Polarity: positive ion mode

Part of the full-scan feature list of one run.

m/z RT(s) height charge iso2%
543.643 1084 3.3e1 - -
279.860 1084 3.3e1 - -
741.524 1084 3.2e1 - -
604.637 1084 3.1e1 - -
256.855 1085 1.3e2 - -
401.749 1085 7.0e1 - -
399.748 1085 6.5e1 - -
247.863 1085 5.4e1 - -
288.889 1085 4.2e1 - -
300.874 1085 1.1e2 - -
385.843 1085 5.6e1 - -
379.836 1085 4.4e1 - -
544.654 1085 3.9e1 - -
276.894 1085 3.7e1 - -
273.861 1085 3.4e1 - -
117.937 1085 3.0e1 - -
403.755 1086 6.6e1 - -
363.793 1086 5.4e1 - -
409.756 1086 4.8e1 - -
398.750 1086 4.6e1 - -
664.569 1086 3.4e1 - -
606.619 1086 3.0e1 - -
602.620 1086 2.9e1 - -
402.755 1086 7.3e1 - -
478.691 1086 4.3e1 - -
548.651 1086 4.1e1 - -
437.754 1086 3.4e1 - -
407.759 1087 6.0e1 - -
296.873 1087 5.4e1 - -
691.536 1087 4.0e1 - -
488.735 1087 4.0e1 - -
489.742 1087 5.8e1 - -
388.836 1087 5.6e1 - -
550.658 1087 3.9e1 - -
665.572 1087 3.5e1 - -
493.733 1087 3.3e1 - -
518.666 1087 3.1e1 - -
397.744 1087 3.0e1 - -
642.579 1087 3.0e1 - -
294.871 1088 4.3e1 - -
476.689 1088 3.8e1 - -
448.771 1088 3.5e1 - -
343.900 1088 3.1e1 - -
377.839 1088 5.3e1 - -
783.490 1088 3.3e1 - -
253.854 1089 1.1e2 - -
518.677 1089 3.1e1 - -
300.871 1090 9.4e1 - -
477.689 1090 4.0e1 - -
519.674 1090 3.2e1 - -
401.745 1090 6.2e1 - -
289.882 1090 5.7e1 - -
297.874 1090 4.4e1 - -
440.769 1090 4.2e1 - -
677.592 1090 3.1e1 - -
442.765 1091 4.7e1 - -
117.934 1091 3.8e1 - -
538.673 1091 3.1e1 - -
147.933 1091 6.2e1 - -
263.869 1091 6.0e1 - -
400.746 1091 4.5e1 - -
707.572 1091 3.0e1 - -
404.755 1092 6.3e1 - -
294.876 1092 5.5e1 - -
441.765 1092 4.9e1 - -
155.972 1092 3.0e1 - -
300.875 1092 1.0e2 - -
379.841 1092 6.2e1 - -
490.745 1092 4.3e1 - -
545.636 1092 3.3e1 - -
337.817 1092 3.1e1 - -
384.841 1093 1.1e2 - -
448.781 1093 3.3e1 - -
338.819 1093 3.0e1 - -
387.843 1093 2.9e1 - -
692.551 1093 2.9e1 - -
382.840 1093 1.3e2 - -
381.841 1093 6.9e1 - -
402.747 1093 5.8e1 - -
296.870 1093 4.6e1 - -
439.758 1093 3.7e1 - -
399.746 1094 6.0e1 - -
276.896 1094 3.0e1 - -
256.856 1094 1.0e2 - -
263.864 1094 6.4e1 - -
378.840 1094 5.9e1 - -
345.812 1094 4.1e1 - -
376.833 1094 3.8e1 - -
345.900 1094 3.4e1 - -
250.860 1094 3.0e1 - -
347.899 1094 3.0e1 - -
405.753 1095 5.8e1 - -
343.900 1095 3.2e1 - -
335.823 1095 3.2e1 - -
385.841 1095 8.7e1 - -
147.937 1095 7.0e1 - -
304.887 1095 5.7e1 - -
491.733 1095 4.7e1 - -
363.797 1095 4.4e1 - -
118.944 1095 3.3e1 - -
